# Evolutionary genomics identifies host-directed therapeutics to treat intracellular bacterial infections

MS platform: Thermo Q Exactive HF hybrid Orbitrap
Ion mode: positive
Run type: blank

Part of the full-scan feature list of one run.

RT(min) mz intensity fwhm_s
12.03 251.2480 7.8e4 18
12.03 498.3996 6.6e4 9
12.04 922.8787 2.1e5 7
12.04 949.8975 1.5e5 7
12.04 534.4527 8.7e4 10
12.04 485.4676 7.0e4 17
12.04 800.7158 3.7e5 44
12.04 234.0971 1.3e5 52
12.04 454.3734 7.3e4 15
12.05 301.7937 2.3e5 11
12.05 647.4584 1.6e5 37
12.05 695.7214 1.6e5 39
12.05 469.3927 1.4e5 18
12.05 576.5351 7.0e4 4
12.05 750.5992 6.7e4 3
12.06 695.0105 7.5e4 34
12.06 616.4592 7.4e4 33
12.06 786.7000 3.2e5 45
12.06 563.4053 1.0e5 15
12.07 988.9253 1.9e5 15
12.07 295.1901 8.6e4 19
12.07 518.3687 7.6e4 6
12.07 862.8590 7.2e4 2
12.07 350.2070 6.7e4 3
12.08 275.2328 7.8e4 7
12.08 716.5520 7.3e4 14
12.08 825.7735 6.9e4 8
12.09 936.8937 3.0e5 5
12.09 699.5954 2.9e5 44
12.09 681.7059 1.5e5 38
12.09 1006.9734 9.2e4 9
12.09 590.5509 8.9e4 9
12.09 363.3101 6.6e4 6
12.09 989.9288 1.2e5 17
12.09 485.4676 1.1e5 38
12.09 562.5186 9.7e4 8
12.10 753.5682 2.4e5 57
12.10 893.8342 1.1e5 15
12.10 536.1654 9.0e4 51
12.10 540.4104 7.2e4 17
12.10 684.2025 6.9e4 4
12.11 962.9077 3.3e5 14
12.11 787.7036 1.7e5 28
12.12 313.1923 1.4e5 53
12.12 331.2023 1.2e5 4
12.12 1020.9888 1.1e5 8
12.12 514.4948 8.0e4 9
12.12 746.5618 7.9e4 2
12.12 890.8167 1.9e5 19
12.12 317.0694 1.7e5 41
12.12 640.6624 1.7e5 51
12.12 581.4968 1.1e5 35
12.12 563.4665 9.1e4 26
12.12 794.7227 7.7e4 3
12.13 950.9095 2.9e5 4
12.13 801.7196 2.1e5 26
12.13 522.4727 1.5e5 37
12.13 917.8293 1.2e5 18
12.13 727.5056 1.1e5 30
12.13 317.2411 8.3e4 9
12.13 375.2136 7.7e4 34
12.13 846.7535 7.7e4 7
12.13 540.5350 7.6e4 15
12.13 564.3585 6.6e4 15
12.14 369.1308 7.3e4 10
12.14 350.2324 6.9e4 20
12.14 901.8033 6.6e4 5
12.14 976.9236 1.5e5 9
12.14 668.6935 1.4e5 47
12.14 975.9136 1.2e5 16
12.14 987.9141 1.1e5 12
12.14 539.5420 9.8e4 52
12.14 866.8145 9.6e4 9
12.14 810.7537 6.5e4 5
12.15 874.7855 3.2e5 13
12.15 932.8637 2.6e5 18
12.15 822.7539 2.2e5 13
12.15 918.8459 1.8e5 15
12.15 921.8656 1.3e5 13
12.15 972.8948 1.1e5 16
12.15 1035.0043 1.1e5 4
12.15 250.1414 8.3e4 7
12.15 500.3221 8.1e4 30
12.15 884.7742 8.1e4 5
12.15 759.2225 8.0e4 5
12.15 930.8469 7.8e4 8
12.15 484.3829 7.8e4 3
12.15 732.5471 7.2e4 4
12.15 332.9989 6.5e4 11
12.16 848.7696 3.1e5 19
12.16 342.2468 1.5e5 29
12.16 865.8039 1.0e5 18
12.16 662.5715 9.4e4 43
12.16 576.5348 7.6e4 5
12.16 853.7250 7.4e4 12
12.16 900.8016 6.8e4 15
12.16 946.8792 4.1e5 16
12.16 890.8894 3.7e5 3
12.16 664.5869 2.7e5 53
12.16 651.5751 2.0e5 51
12.16 892.8301 1.7e5 15
12.16 824.7688 1.6e5 15
12.16 442.3525 1.5e5 45
12.16 836.7692 1.3e5 10
12.16 944.8622 9.7e4 16
12.16 796.7381 7.3e4 14
12.16 436.3989 7.2e4 34
12.16 428.3368 6.6e4 6
12.16 516.3323 6.5e4 3
12.16 349.1830 6.5e4 8
12.17 964.9245 2.5e5 5
12.17 700.5987 1.7e5 33
12.17 891.8186 1.6e5 16
12.17 862.7857 1.6e5 11
12.17 823.7578 1.2e5 16
12.17 853.8031 1.1e5 18
12.17 959.8826 1.0e5 16
12.17 684.2025 9.2e4 21
12.17 350.2070 7.7e4 4
12.18 680.7024 2.7e5 49
12.18 920.8629 2.5e5 13
12.18 974.9100 1.6e5 19
12.18 990.9392 1.4e5 9
12.18 295.1902 1.1e5 36
12.18 820.7383 1.0e5 19
12.18 577.4210 9.9e4 49
12.18 1049.0199 9.8e4 3
12.18 373.2197 8.0e4 7
12.18 443.3364 7.9e4 7
12.18 554.4616 7.6e4 5
12.18 327.2275 7.0e4 4
12.18 361.2347 6.5e4 2
12.19 902.8165 3.9e5 18
12.19 851.7888 3.2e5 16
12.19 934.8784 2.9e5 24
12.19 571.4606 2.1e5 58
12.19 864.8003 1.8e5 12
12.19 362.1936 1.6e5 49
12.19 611.6279 8.8e4 31
12.19 262.0501 6.8e4 7
12.20 301.7956 2.5e5 5
12.20 933.8669 1.8e5 19
12.20 604.5662 1.7e5 29
12.20 978.9407 1.4e5 4
12.20 863.7887 1.0e5 17
12.20 428.1283 9.5e4 18
12.20 416.3732 7.3e4 6
12.20 348.2139 6.6e4 10
12.20 958.8789 1.3e5 16
12.20 919.8490 1.3e5 19
12.20 399.3466 1.1e5 19
12.20 273.2534 8.1e4 19
12.20 317.2413 7.8e4 3
12.21 368.2278 4.3e5 65
12.21 852.7980 2.0e5 16
12.21 1074.9113 1.2e5 6
12.21 654.6780 1.2e5 47
12.21 986.9105 1.1e5 20
12.21 931.8503 9.2e4 5
12.21 256.2633 8.8e4 32
12.21 923.8804 8.0e4 6
12.22 961.8984 3.4e5 17
12.22 562.4018 2.9e5 49
12.22 849.7731 1.8e5 17
12.22 648.5560 1.2e5 49
12.22 838.7845 9.8e4 11
12.22 945.8643 8.9e4 13
12.22 664.5242 7.1e4 4
12.22 905.8355 3.7e5 18
12.22 584.4730 3.0e5 196
12.22 340.2116 1.1e5 40
12.22 478.4090 6.8e4 3
12.23 948.8922 2.4e5 19
12.23 489.4094 1.8e5 35
12.23 450.4151 1.3e5 44
12.23 629.5028 8.7e4 28
12.23 632.5632 7.6e4 5
12.23 645.4977 7.1e4 8
12.24 527.4347 2.4e5 65
12.24 301.7879 1.9e5 10
12.24 663.9487 1.5e5 37
12.24 400.2693 1.3e5 20
12.24 452.3579 8.2e4 20
12.24 1075.9147 8.0e4 7
12.24 732.5462 7.0e4 4
12.24 355.2475 1.4e5 42
12.24 992.9543 1.1e5 9
12.24 388.2686 1.1e5 49
12.24 253.1797 1.0e5 9
12.24 562.4827 9.7e4 46
12.24 309.2268 9.7e4 26
12.24 615.4568 8.5e4 4
12.25 712.4862 1.8e5 55
12.25 1006.9718 8.1e4 4
12.26 546.4865 8.9e4 7
12.27 529.4609 1.0e5 46
12.27 337.2364 7.8e4 10
12.27 250.1416 7.2e4 2
12.27 454.3735 7.1e4 9
12.27 605.5702 8.3e4 5
12.28 392.2874 3.8e5 58
12.28 225.1790 9.4e4 47
12.28 572.3622 7.7e4 6
12.28 1020.9882 7.6e4 2
12.29 282.2788 3.4e5 43
12.29 648.4623 8.5e4 20
12.29 317.2410 7.2e4 3
12.30 694.7182 2.9e5 51
12.30 419.3512 2.3e5 40
12.30 531.4771 1.6e5 43
12.30 494.3589 1.3e5 41
12.30 277.1796 1.2e5 25
12.30 336.3257 1.1e5 17
12.30 561.4513 9.3e4 22
12.30 1163.0879 9.1e4 2
12.30 332.9988 7.8e4 13
12.30 350.2070 7.6e4 4
12.30 677.0000 1.0e5 41
12.30 619.5850 9.8e4 46
12.30 288.2529 7.1e4 3
12.31 632.5974 4.2e5 45
12.31 663.5211 1.6e5 46
12.31 430.1256 1.1e5 20
12.31 590.5510 9.1e4 16
12.31 759.2236 7.2e4 3
12.31 272.1488 6.6e4 3
12.32 339.3450 2.0e5 25
12.32 267.1952 9.0e4 32
12.32 228.1957 7.9e4 16
12.32 283.2823 7.3e4 19
12.32 634.5764 7.2e4 6
12.32 413.3372 2.0e5 34
12.32 618.5820 1.9e5 42
12.32 950.9060 8.0e4 4
12.32 484.3821 6.8e4 8
12.33 420.3552 9.4e4 6
12.33 251.0466 8.3e4 8
12.34 312.2166 2.2e5 38
12.34 378.2999 1.7e5 52
12.34 375.3577 9.1e4 51
12.34 350.2068 8.2e4 10
12.34 373.1836 7.2e4 4
12.34 433.3313 6.7e4 13
12.35 289.2483 2.5e5 40
12.35 779.5925 2.5e5 40
12.35 328.0112 2.2e5 40
12.35 228.0688 2.2e5 46
12.35 294.2062 2.2e5 65
12.35 672.5259 2.1e5 59
12.35 503.4238 1.4e5 39
12.35 585.4764 1.4e5 53
12.35 467.4241 1.2e5 36
12.35 659.5132 9.9e4 62
12.35 601.4713 9.8e4 49
12.35 273.2534 8.9e4 21
12.35 518.3687 8.7e4 34
12.35 456.2801 7.6e4 5
12.35 328.9935 6.8e4 30
12.35 521.4394 2.0e5 45
12.35 506.3324 1.8e5 30
12.35 649.5068 1.4e5 31
12.35 472.4357 1.3e5 39
12.35 474.3906 1.0e5 37
12.35 240.2278 1.0e5 33
12.35 520.3318 9.6e4 22
12.35 385.3059 9.4e4 5
12.35 732.5468 7.0e4 11
12.35 369.3838 6.6e4 5
12.36 493.4079 3.6e5 46
12.36 343.2621 2.5e5 35
12.36 464.3735 1.8e5 56
12.36 541.4503 1.5e5 56
12.36 458.4201 1.5e5 39
12.36 325.2013 1.2e5 66
12.36 238.2123 1.2e5 35
12.36 723.5098 8.2e4 24
12.36 694.4955 7.6e4 13
12.36 228.0984 6.6e4 7
12.37 315.2310 3.3e5 32
12.37 419.2832 2.1e5 49
12.37 626.6466 1.4e5 46
12.37 343.2257 1.3e5 34
12.37 457.3543 9.1e4 30
12.37 666.4641 7.1e4 3
12.37 266.2436 2.2e5 34
12.37 252.2279 2.1e5 38
12.37 582.5567 1.5e5 46
12.37 497.4239 1.5e5 67
12.37 665.5903 1.4e5 42
12.37 471.3719 1.0e5 21
12.37 551.5132 7.0e4 14
12.37 301.7983 6.7e4 3
12.38 324.2014 3.8e5 62
12.38 401.3007 2.1e5 52
12.38 301.7879 1.9e5 9
12.38 481.4398 1.4e5 31
12.38 471.4520 1.1e5 42
12.38 443.3364 9.4e4 5
12.38 485.3874 9.0e4 31
12.38 540.4104 8.1e4 30
12.38 480.3944 8.1e4 26
12.38 436.3988 7.8e4 28
12.38 750.5993 6.8e4 3
12.38 479.4492 6.6e4 8
12.39 778.5893 4.1e5 49
12.39 580.4938 2.5e5 53
12.39 399.3214 2.1e5 37
12.39 357.2410 1.7e5 32
12.39 500.4786 1.1e5 42
12.39 223.2168 9.8e4 42
12.39 563.4664 8.9e4 7
12.39 1389.1763 8.4e4 13
12.39 420.3549 8.1e4 6
12.39 473.4144 7.2e4 8
12.39 584.4358 6.7e4 11
12.40 556.4417 3.8e5 111
12.40 650.5713 3.7e5 55
12.40 330.0082 2.0e5 66
12.40 739.0551 8.7e4 10
12.40 241.2217 2.4e5 37
12.40 335.2018 7.3e4 7
12.41 495.4554 1.0e5 21
12.41 473.3731 1.0e5 25
12.41 371.2569 9.9e4 35
12.41 881.7555 8.2e4 7
12.42 415.3163 2.0e5 41
12.42 508.4571 1.8e5 53
12.42 307.1749 1.1e5 44
12.42 746.5623 9.4e4 34
12.42 393.2908 7.7e4 5
12.42 760.5769 6.7e4 3
12.42 767.5847 2.6e5 54
12.42 476.4178 2.4e5 42
12.42 231.1784 1.3e5 32
12.42 543.4553 9.4e4 36
12.42 317.2410 9.1e4 23
12.43 664.5248 7.6e4 23
12.43 722.5273 7.5e4 3
12.44 529.4398 2.8e5 38
12.44 433.2544 1.5e5 27
12.44 664.9459 1.3e5 28
12.44 692.6179 7.7e4 3
12.45 737.0577 2.0e5 37
12.45 394.2798 1.6e5 34
12.45 280.2633 1.5e5 43
12.45 394.2331 1.3e5 38
12.45 408.2954 9.4e4 42
12.45 794.5843 2.7e5 56
12.45 301.7928 2.4e5 6
12.45 293.1955 8.4e4 13
12.45 1097.0731 8.4e4 2
12.45 440.3578 7.8e4 4
12.45 528.4372 7.1e4 3
12.46 472.4111 2.2e5 40
12.46 385.3786 2.1e5 51
12.46 513.4191 1.6e5 26
12.46 441.3322 1.2e5 33
12.46 253.1545 1.2e5 31
12.47 333.3109 1.4e5 36
12.47 457.1831 8.5e4 10
12.47 695.0103 8.0e4 30
12.47 332.0053 7.9e4 27
12.47 369.1306 7.1e4 3
12.48 781.5720 2.3e5 63
12.48 250.2569 1.2e5 18
12.48 477.3254 9.9e4 33
12.48 251.0464 9.5e4 4
12.48 253.1797 6.8e4 3
12.48 677.5378 8.8e4 9
12.48 337.2368 8.7e4 12
12.49 658.5095 2.7e5 51
12.49 615.4869 1.4e5 35
12.49 416.1097 1.4e5 31
12.49 596.5714 1.2e5 38
12.49 496.3849 1.0e5 39
12.49 552.4830 6.6e4 3
12.50 476.3219 3.8e5 40
12.50 479.3923 3.8e5 49
12.50 483.4078 2.4e5 61
12.50 374.3626 1.0e5 31
12.50 436.2820 7.1e4 8
12.50 388.3417 6.7e4 7
12.50 433.2989 1.1e5 40
12.50 454.3733 7.6e4 12
12.50 225.1597 7.2e4 14
12.51 481.2836 1.9e5 41
12.51 563.4053 1.2e5 14
12.51 546.4864 1.0e5 13
12.51 415.2113 1.0e5 68
12.51 455.3875 8.6e4 27
12.51 1538.4397 7.3e4 2
12.52 463.3094 2.1e5 38
12.52 445.3382 1.4e5 39
12.52 249.1848 1.1e5 47
12.52 284.2945 7.9e4 6
12.52 520.3311 7.9e4 6
12.52 470.3475 7.8e4 34
12.52 372.1838 7.3e4 18
12.52 328.1755 7.1e4 15
12.52 510.4366 6.5e4 2
